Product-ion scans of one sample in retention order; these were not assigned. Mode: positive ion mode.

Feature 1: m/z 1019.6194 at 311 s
351.301 / 7;
369.315 / 14;
370.310 / 4;
383.328 / 6;
387.324 / 7;
401.341 / 19;
402.343 / 7;
449.269 / 11;
463.286 / 100;
464.289 / 31;
465.288 / 12;
467.281 / 19;
468.289 / 4;
481.297 / 90;
482.301 / 29;
483.298 / 8

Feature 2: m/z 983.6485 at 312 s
383.327 / 7;
401.341 / 13;
402.346 / 5;
413.303 / 23;
414.307 / 6;
429.304 / 11;
431.314 / 26;
432.317 / 10;
463.286 / 100;
464.290 / 29;
465.292 / 8;
481.298 / 68;
482.299 / 20;
483.300 / 6

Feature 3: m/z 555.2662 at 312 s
109.106 / 4;
151.108 / 3;
177.099 / 3;
178.090 / 2;
184.066 / 4;
271.205 / 3;
291.153 / 3;
455.295 / 4;
464.220 / 2;
475.306 / 9;
475.359 / 5;
519.203 / 3;
519.241 / 5;
529.320 / 3;
537.248 / 16;
538.241 / 7;
539.232 / 2;
553.253 / 4;
553.343 / 3;
555.267 / 100

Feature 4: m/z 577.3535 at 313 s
147.120 / 5;
159.119 / 8;
173.117 / 4;
173.137 / 5;
199.135 / 6;
201.166 / 4;
213.163 / 10;
227.171 / 5;
241.193 / 7;
355.193 / 9;
365.315 / 29;
366.327 / 11;
369.205 / 6;
381.212 / 5;
383.326 / 25;
384.327 / 10;
401.312 / 8;
401.340 / 10;
463.288 / 100;
464.293 / 29;
465.292 / 9;
481.297 / 15

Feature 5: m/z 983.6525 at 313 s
383.325 / 5;
401.341 / 11;
413.302 / 18;
414.302 / 7;
429.293 / 5;
431.313 / 29;
432.316 / 10;
463.287 / 100;
464.289 / 31;
465.290 / 11;
481.298 / 60;
482.298 / 17;
483.294 / 6

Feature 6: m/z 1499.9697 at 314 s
401.342 / 11;
431.310 / 11;
463.286 / 25;
464.287 / 10;
481.198 / 5;
481.297 / 100;
482.304 / 25;
483.304 / 8;
499.311 / 14;
517.259 / 4;
517.319 / 20;
518.314 / 7;
953.673 / 10;
954.679 / 11;
1033.639 / 15;
1034.650 / 7

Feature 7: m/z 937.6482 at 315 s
383.329 / 4;
401.338 / 11;
463.287 / 100;
464.289 / 31;
465.292 / 8;
481.295 / 61;
482.300 / 19;
483.292 / 5

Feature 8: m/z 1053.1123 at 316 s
441.334 / 18;
442.339 / 5;
459.342 / 37;
460.346 / 7;
463.287 / 6;
481.297 / 15;
482.301 / 4;
521.289 / 7;
534.347 / 6;
539.300 / 100;
540.303 / 23;
541.301 / 4;
975.660 / 13;
976.668 / 6

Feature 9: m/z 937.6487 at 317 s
241.196 / 5;
383.328 / 8;
401.339 / 13;
402.341 / 4;
403.319 / 4;
463.285 / 100;
464.287 / 29;
465.296 / 10;
481.296 / 61;
482.303 / 16;
483.293 / 4

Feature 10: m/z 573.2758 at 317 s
147.119 / 20;
151.122 / 8;
213.163 / 9;
253.195 / 7;
365.320 / 13;
383.329 / 14;
401.342 / 8;
437.245 / 9;
438.246 / 14;
455.263 / 15;
461.265 / 7;
463.248 / 23;
463.285 / 100;
468.244 / 8;
481.309 / 10;
535.185 / 8;
553.233 / 11;
555.233 / 11;
555.266 / 8;
571.150 / 10;
571.235 / 17;
573.272 / 13

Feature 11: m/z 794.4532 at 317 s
365.316 / 5;
401.340 / 10;
441.332 / 23;
442.328 / 7;
459.343 / 59;
460.347 / 15;
463.286 / 100;
464.282 / 25;
465.288 / 9;
481.298 / 49;
482.304 / 26;
539.295 / 23;
540.312 / 4;
555.263 / 23;
556.263 / 6;
573.281 / 15;
574.262 / 6

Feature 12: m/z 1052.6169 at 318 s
441.332 / 19;
442.335 / 4;
459.344 / 38;
460.346 / 9;
463.287 / 7;
481.297 / 17;
482.306 / 5;
517.321 / 4;
521.294 / 7;
534.343 / 6;
539.300 / 100;
540.305 / 22;
975.662 / 16;
976.667 / 6

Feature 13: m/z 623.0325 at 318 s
287.949 / 4;
289.943 / 7;
290.927 / 5;
329.960 / 5;
331.954 / 13;
333.953 / 5;
351.960 / 10;
353.956 / 4;
373.963 / 5;
393.970 / 22;
395.967 / 5;
413.976 / 14;
415.972 / 15;
455.987 / 20;
457.983 / 6;
475.993 / 24;
477.989 / 40;
478.990 / 5;
540.005 / 100;
541.008 / 12;
558.017 / 35;
623.031 / 99

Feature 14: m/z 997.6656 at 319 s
383.332 / 6;
401.339 / 13;
402.342 / 5;
425.304 / 4;
427.318 / 25;
428.322 / 7;
443.312 / 8;
445.329 / 24;
446.331 / 7;
463.286 / 100;
464.290 / 29;
465.285 / 9;
481.297 / 71;
482.300 / 23;
483.296 / 6

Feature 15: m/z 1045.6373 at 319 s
123.120 / 5;
273.218 / 6;
383.331 / 8;
395.330 / 7;
401.338 / 22;
402.348 / 8;
413.340 / 13;
459.346 / 10;
463.285 / 98;
464.289 / 30;
465.281 / 6;
475.289 / 31;
476.292 / 10;
477.298 / 17;
481.296 / 100;
482.302 / 33;
483.299 / 8;
493.295 / 38;
494.302 / 14;
495.305 / 17;
499.309 / 5;
539.299 / 10

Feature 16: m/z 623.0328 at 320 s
125.995 / 4;
269.937 / 5;
287.950 / 6;
289.944 / 7;
290.927 / 4;
291.940 / 4;
331.953 / 12;
351.961 / 9;
353.956 / 5;
393.969 / 22;
395.967 / 5;
413.976 / 14;
415.972 / 14;
455.988 / 21;
457.982 / 7;
475.994 / 22;
477.989 / 40;
478.985 / 5;
540.006 / 100;
541.010 / 13;
558.017 / 34;
623.032 / 97

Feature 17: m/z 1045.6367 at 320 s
123.120 / 6;
255.213 / 9;
273.223 / 5;
383.333 / 4;
401.339 / 20;
402.342 / 4;
413.340 / 11;
459.337 / 8;
463.287 / 100;
464.290 / 22;
465.292 / 8;
475.284 / 31;
476.292 / 13;
477.301 / 13;
481.297 / 100;
482.300 / 28;
483.301 / 10;
493.296 / 42;
494.298 / 14;
495.304 / 13;
499.302 / 4;
517.315 / 6

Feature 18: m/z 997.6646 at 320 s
383.323 / 6;
401.338 / 15;
425.313 / 4;
427.320 / 28;
428.319 / 5;
443.317 / 7;
445.330 / 32;
446.334 / 8;
463.284 / 100;
464.290 / 35;
465.288 / 10;
481.298 / 80;
482.296 / 21;
483.296 / 6

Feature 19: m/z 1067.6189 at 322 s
441.257 / 6;
441.333 / 39;
442.338 / 12;
453.333 / 23;
454.327 / 8;
459.343 / 100;
460.344 / 28;
461.352 / 6;
463.279 / 19;
471.340 / 47;
472.349 / 18;
473.360 / 9;
481.297 / 14;
521.289 / 6;
539.300 / 71;
540.310 / 18;
541.303 / 6;
551.298 / 28;
553.312 / 11;
555.268 / 27;
561.281 / 15;
573.277 / 18

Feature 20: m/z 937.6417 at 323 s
383.330 / 5;
401.340 / 11;
463.286 / 100;
464.289 / 32;
465.290 / 8;
481.296 / 60;
482.301 / 18;
483.297 / 6

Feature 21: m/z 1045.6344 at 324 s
123.119 / 7;
255.211 / 8;
271.206 / 4;
273.219 / 7;
383.326 / 4;
401.339 / 17;
402.343 / 5;
413.339 / 13;
414.347 / 4;
463.287 / 89;
464.289 / 28;
465.283 / 8;
475.286 / 33;
476.292 / 11;
477.298 / 7;
481.296 / 100;
482.299 / 28;
483.301 / 9;
493.297 / 45;
494.301 / 14;
495.308 / 9;
622.028 / 7

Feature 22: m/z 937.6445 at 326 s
401.342 / 11;
463.198 / 5;
463.285 / 100;
464.291 / 31;
465.281 / 10;
481.297 / 61;
482.298 / 15;
483.300 / 6

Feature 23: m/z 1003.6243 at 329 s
353.318 / 8;
371.325 / 4;
383.329 / 4;
401.342 / 11;
451.285 / 6;
463.286 / 100;
464.290 / 28;
465.286 / 9;
471.343 / 4;
481.297 / 76;
482.298 / 24;
483.299 / 6

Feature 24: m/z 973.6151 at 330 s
191.182 / 4;
215.178 / 4;
229.197 / 4;
255.211 / 6;
283.241 / 4;
353.319 / 100;
354.321 / 27;
355.326 / 4;
371.330 / 47;
372.330 / 10;
451.286 / 70;
452.288 / 16;
453.300 / 4

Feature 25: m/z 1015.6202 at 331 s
123.120 / 28;
142.940 / 8;
221.085 / 6;
253.194 / 15;
255.211 / 23;
271.205 / 21;
273.223 / 14;
353.317 / 26;
371.328 / 13;
395.332 / 13;
411.320 / 7;
413.337 / 28;
414.341 / 7;
451.284 / 12;
475.204 / 6;
475.286 / 94;
476.289 / 30;
477.297 / 12;
493.296 / 100;
494.299 / 31;
495.306 / 16;
531.271 / 14

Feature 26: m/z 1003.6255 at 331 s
353.314 / 15;
371.326 / 10;
383.333 / 6;
401.339 / 15;
402.345 / 5;
411.324 / 5;
429.330 / 5;
451.289 / 9;
453.332 / 4;
459.338 / 4;
463.287 / 100;
464.289 / 29;
465.287 / 7;
471.345 / 7;
481.295 / 83;
482.304 / 18;
483.301 / 5

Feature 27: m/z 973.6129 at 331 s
215.179 / 4;
255.211 / 6;
353.318 / 100;
354.322 / 29;
371.330 / 39;
372.330 / 10;
451.285 / 60;
452.290 / 18;
453.288 / 5

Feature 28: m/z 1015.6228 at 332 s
123.119 / 21;
142.940 / 17;
253.198 / 15;
255.206 / 17;
271.205 / 16;
273.220 / 13;
353.316 / 23;
354.321 / 10;
371.328 / 12;
395.329 / 9;
411.319 / 8;
413.339 / 21;
427.320 / 9;
429.335 / 10;
451.287 / 14;
475.287 / 85;
476.291 / 21;
477.303 / 13;
493.296 / 100;
494.301 / 31;
495.301 / 18;
531.274 / 25

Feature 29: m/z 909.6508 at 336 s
149.137 / 5;
215.178 / 6;
241.197 / 8;
243.207 / 5;
253.197 / 8;
271.203 / 8;
351.306 / 39;
352.304 / 7;
353.319 / 32;
354.320 / 8;
369.312 / 100;
370.255 / 7;
370.313 / 26;
371.322 / 14;
385.299 / 6;
387.323 / 49;
388.278 / 7;
388.328 / 12;
451.284 / 43;
452.290 / 9;
473.328 / 6;
485.322 / 6

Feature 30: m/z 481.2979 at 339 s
104.113 / 13;
107.089 / 12;
135.121 / 15;
145.108 / 20;
147.113 / 16;
157.104 / 18;
159.114 / 19;
184.076 / 100;
185.134 / 17;
199.149 / 20;
201.162 / 16;
213.162 / 13;
227.181 / 15;
253.197 / 18;
255.209 / 28;
355.196 / 13;
365.276 / 12;
365.315 / 23;
383.329 / 43;
463.282 / 34;
464.306 / 12;
481.294 / 12

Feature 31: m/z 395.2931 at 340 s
105.074 / 23;
107.091 / 15;
119.090 / 12;
131.088 / 13;
143.088 / 14;
145.103 / 33;
155.088 / 16;
157.103 / 42;
159.119 / 20;
169.102 / 13;
173.134 / 16;
183.120 / 20;
185.135 / 18;
197.135 / 47;
211.149 / 46;
213.162 / 18;
225.164 / 59;
237.164 / 42;
238.168 / 13;
252.186 / 72;
253.193 / 25;
395.293 / 100

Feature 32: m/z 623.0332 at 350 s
245.937 / 4;
287.948 / 6;
289.944 / 8;
291.938 / 4;
311.951 / 4;
331.954 / 13;
333.943 / 5;
351.962 / 8;
353.957 / 5;
373.963 / 4;
393.969 / 22;
413.978 / 16;
415.972 / 15;
455.985 / 18;
457.983 / 8;
475.992 / 21;
477.989 / 41;
478.985 / 5;
540.007 / 100;
541.008 / 15;
558.017 / 39;
623.033 / 91

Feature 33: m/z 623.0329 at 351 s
269.939 / 5;
287.953 / 5;
289.942 / 6;
290.928 / 4;
291.943 / 5;
309.953 / 4;
329.960 / 5;
331.956 / 12;
351.960 / 10;
373.967 / 5;
393.971 / 21;
413.977 / 17;
415.974 / 15;
455.990 / 20;
457.983 / 5;
475.995 / 25;
477.988 / 41;
540.006 / 100;
541.008 / 12;
558.016 / 34;
559.017 / 4;
623.031 / 99

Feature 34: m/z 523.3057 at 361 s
104.112 / 15;
120.960 / 7;
125.001 / 6;
184.075 / 100;
185.074 / 5;
215.185 / 5;
339.287 / 5;
367.339 / 7;
407.325 / 44;
408.326 / 15;
425.336 / 42;
426.337 / 11;
427.311 / 6;
443.351 / 23;
444.348 / 10

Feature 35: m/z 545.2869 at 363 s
142.941 / 75;
143.940 / 3;
545.288 / 100

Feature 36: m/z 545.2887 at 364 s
142.941 / 90;
144.938 / 4;
545.286 / 100

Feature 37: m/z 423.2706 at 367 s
113.100 / 5;
241.198 / 4;
251.179 / 4;
295.152 / 100;
296.155 / 10;
297.165 / 4;
423.269 / 38

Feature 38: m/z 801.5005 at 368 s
184.072 / 6;
351.308 / 2;
355.197 / 2;
365.227 / 3;
367.250 / 2;
379.222 / 3;
379.242 / 4;
379.290 / 3;
381.222 / 14;
381.297 / 5;
382.219 / 3;
383.210 / 3;
407.321 / 4;
425.343 / 5;
443.293 / 7;
443.327 / 4;
444.323 / 3;
465.281 / 3;
465.318 / 2;
487.306 / 2;
545.285 / 5;
801.499 / 100

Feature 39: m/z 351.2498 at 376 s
95.056 / 8;
107.087 / 9;
109.099 / 8;
127.114 / 6;
147.114 / 7;
149.026 / 9;
151.118 / 6;
153.057 / 6;
159.119 / 8;
179.084 / 6;
187.149 / 6;
201.162 / 12;
205.119 / 6;
209.127 / 6;
215.178 / 11;
225.169 / 7;
241.187 / 9;
243.199 / 6;
255.208 / 11;
263.120 / 7;
349.233 / 23;
351.251 / 100

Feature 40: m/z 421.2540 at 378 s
146.983 / 1;
295.150 / 13;
296.150 / 1;
321.144 / 1;
419.279 / 1;
419.310 / 1;
421.253 / 100

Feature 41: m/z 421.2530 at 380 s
110.113 / 1;
113.103 / 1;
121.082 / 2;
146.986 / 1;
149.026 / 1;
177.085 / 1;
185.096 / 1;
199.147 / 1;
207.025 / 1;
209.087 / 1;
215.176 / 1;
221.054 / 1;
221.118 / 1;
241.194 / 1;
267.968 / 1;
295.150 / 12;
296.161 / 2;
301.148 / 1;
321.139 / 2;
419.270 / 2;
419.314 / 2;
421.254 / 100

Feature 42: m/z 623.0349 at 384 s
289.944 / 10;
290.922 / 5;
291.936 / 6;
331.953 / 12;
333.952 / 7;
351.960 / 11;
353.957 / 5;
393.970 / 24;
395.969 / 6;
411.974 / 5;
413.976 / 15;
415.972 / 18;
455.986 / 21;
457.983 / 6;
475.992 / 19;
477.990 / 41;
478.991 / 6;
540.005 / 100;
541.009 / 12;
558.015 / 36;
559.016 / 6;
623.034 / 93

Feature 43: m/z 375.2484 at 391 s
127.082 / 8;
147.066 / 4;
163.146 / 6;
173.134 / 6;
191.173 / 6;
203.067 / 5;
209.139 / 4;
211.100 / 7;
215.065 / 5;
271.032 / 9;
277.107 / 5;
286.046 / 4;
295.077 / 4;
316.305 / 4;
319.209 / 4;
333.226 / 6;
359.223 / 6;
371.195 / 5;
372.344 / 4;
373.215 / 6;
373.259 / 5;
375.248 / 100

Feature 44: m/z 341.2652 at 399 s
97.105 / 4;
109.100 / 8;
131.083 / 6;
133.100 / 17;
139.122 / 7;
150.067 / 6;
157.095 / 9;
175.058 / 4;
187.104 / 5;
211.147 / 5;
211.212 / 4;
213.079 / 4;
239.097 / 4;
255.196 / 4;
276.192 / 4;
280.274 / 4;
301.143 / 4;
307.187 / 5;
322.284 / 6;
339.235 / 6;
341.264 / 100

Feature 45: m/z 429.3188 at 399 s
97.103 / 3;
109.107 / 7;
145.103 / 10;
157.097 / 6;
159.120 / 4;
206.120 / 4;
209.133 / 5;
223.146 / 5;
227.183 / 3;
237.201 / 4;
254.198 / 3;
256.220 / 4;
271.207 / 4;
277.201 / 4;
315.078 / 4;
371.174 / 5;
387.158 / 10;
409.341 / 6;
410.357 / 4;
413.306 / 5;
427.311 / 6;
429.313 / 100

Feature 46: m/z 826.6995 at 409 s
184.076 / 8;
257.226 / 7;
351.303 / 74;
352.306 / 26;
369.316 / 37;
370.315 / 11;
383.325 / 5;
421.288 / 6;
425.219 / 4;
425.297 / 14;
427.316 / 100;
445.328 / 20

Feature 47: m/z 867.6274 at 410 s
427.316 / 100;
428.320 / 28;
429.320 / 4;
445.327 / 23;
446.330 / 6;
463.293 / 23;
464.297 / 7;
465.292 / 8

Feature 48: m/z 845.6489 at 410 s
184.075 / 5;
255.208 / 5;
257.229 / 4;
351.242 / 5;
351.303 / 46;
352.307 / 16;
369.311 / 26;
370.305 / 4;
387.281 / 44;
388.285 / 12;
389.279 / 17;
405.283 / 13;
406.292 / 5;
407.289 / 6;
427.317 / 100;
428.318 / 20;
429.321 / 4;
439.308 / 12;
443.255 / 5;
443.286 / 7;
445.326 / 24;
446.331 / 8

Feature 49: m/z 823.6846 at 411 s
184.073 / 26;
215.182 / 5;
253.196 / 5;
255.211 / 8;
257.229 / 11;
281.223 / 5;
351.304 / 100;
352.305 / 26;
369.315 / 49;
370.272 / 4;
370.311 / 7;
383.333 / 12;
401.340 / 7;
417.277 / 5;
421.306 / 7;
422.351 / 5;
423.271 / 6;
427.321 / 5

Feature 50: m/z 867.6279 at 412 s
351.295 / 4;
427.315 / 100;
428.318 / 31;
429.318 / 5;
445.327 / 26;
446.332 / 8;
463.294 / 25;
464.298 / 8;
465.292 / 9;
481.289 / 5

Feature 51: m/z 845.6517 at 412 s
281.226 / 5;
351.303 / 45;
352.308 / 11;
369.312 / 18;
370.312 / 5;
387.283 / 35;
388.288 / 7;
389.275 / 7;
405.285 / 9;
407.291 / 7;
427.315 / 100;
428.319 / 31;
439.218 / 4;
439.314 / 10;
441.265 / 6;
441.328 / 7;
443.300 / 13;
444.302 / 7;
445.331 / 29;
446.332 / 7

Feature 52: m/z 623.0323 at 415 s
204.978 / 5;
245.077 / 11;
287.944 / 5;
289.944 / 7;
305.245 / 5;
307.224 / 24;
331.952 / 13;
333.952 / 6;
341.173 / 20;
351.961 / 9;
352.945 / 6;
393.972 / 22;
413.972 / 12;
415.974 / 15;
455.988 / 21;
457.975 / 6;
475.993 / 24;
477.987 / 40;
540.006 / 100;
541.011 / 12;
558.017 / 33;
623.030 / 88

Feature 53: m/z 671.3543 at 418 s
171.010 / 9;
189.016 / 40;
245.077 / 41;
246.082 / 5;
271.094 / 50;
272.101 / 6;
341.171 / 64;
342.177 / 17;
351.242 / 6;
353.170 / 100;
354.170 / 29;
355.175 / 6

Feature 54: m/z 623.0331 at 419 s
269.937 / 7;
289.942 / 6;
290.927 / 7;
291.940 / 7;
311.945 / 6;
329.954 / 7;
331.953 / 15;
351.963 / 10;
353.958 / 6;
393.969 / 25;
395.967 / 6;
413.974 / 18;
415.974 / 18;
455.984 / 23;
457.987 / 6;
475.996 / 22;
477.988 / 41;
478.982 / 6;
540.004 / 100;
541.009 / 13;
558.020 / 41;
623.032 / 93

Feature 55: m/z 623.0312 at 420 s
289.944 / 10;
290.922 / 6;
307.217 / 5;
331.951 / 15;
333.950 / 6;
341.166 / 6;
351.959 / 11;
353.954 / 5;
393.969 / 27;
395.967 / 5;
413.971 / 18;
415.972 / 13;
455.985 / 18;
457.983 / 6;
475.995 / 28;
477.985 / 36;
478.992 / 6;
540.004 / 100;
541.008 / 15;
558.017 / 37;
559.016 / 6;
623.030 / 92

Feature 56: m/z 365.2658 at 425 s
105.070 / 6;
107.975 / 7;
109.102 / 6;
132.097 / 5;
157.112 / 5;
199.058 / 6;
209.143 / 7;
223.077 / 6;
237.128 / 5;
299.196 / 6;
333.230 / 6;
363.240 / 10;
363.286 / 16;
365.263 / 100

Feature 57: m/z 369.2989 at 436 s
105.072 / 46;
109.103 / 93;
119.091 / 38;
145.093 / 46;
147.122 / 59;
159.116 / 88;
161.138 / 38;
173.143 / 68;
174.136 / 43;
175.153 / 45;
179.145 / 38;
187.153 / 44;
199.104 / 55;
199.153 / 67;
201.147 / 43;
213.170 / 46;
227.182 / 100;
239.186 / 50;
241.199 / 56;
270.156 / 37;
351.306 / 82;
367.274 / 89

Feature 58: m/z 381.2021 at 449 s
189.017 / 100;
190.022 / 8;
285.111 / 47;
286.112 / 4;
381.198 / 12

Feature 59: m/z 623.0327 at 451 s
125.995 / 5;
289.941 / 5;
290.927 / 6;
291.936 / 5;
331.955 / 11;
351.956 / 9;
352.948 / 5;
353.951 / 5;
393.970 / 22;
413.973 / 8;
415.972 / 17;
416.949 / 5;
455.986 / 19;
457.977 / 7;
475.993 / 19;
477.989 / 37;
540.006 / 100;
541.008 / 12;
558.014 / 32;
623.030 / 89

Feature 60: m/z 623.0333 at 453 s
125.990 / 4;
287.947 / 6;
289.946 / 6;
290.931 / 5;
311.943 / 4;
331.955 / 10;
351.964 / 9;
353.947 / 4;
393.969 / 17;
395.970 / 5;
411.980 / 5;
413.980 / 12;
415.970 / 11;
455.986 / 25;
457.982 / 4;
475.995 / 26;
477.989 / 38;
478.988 / 5;
540.008 / 100;
541.009 / 13;
558.015 / 28;
623.030 / 93

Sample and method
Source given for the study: animalia
Acquired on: maXis
Preparation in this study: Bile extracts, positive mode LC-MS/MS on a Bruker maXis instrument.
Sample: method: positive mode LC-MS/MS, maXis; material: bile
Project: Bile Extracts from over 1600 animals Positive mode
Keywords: Bile Acids, Animals, Bile Salts
Repository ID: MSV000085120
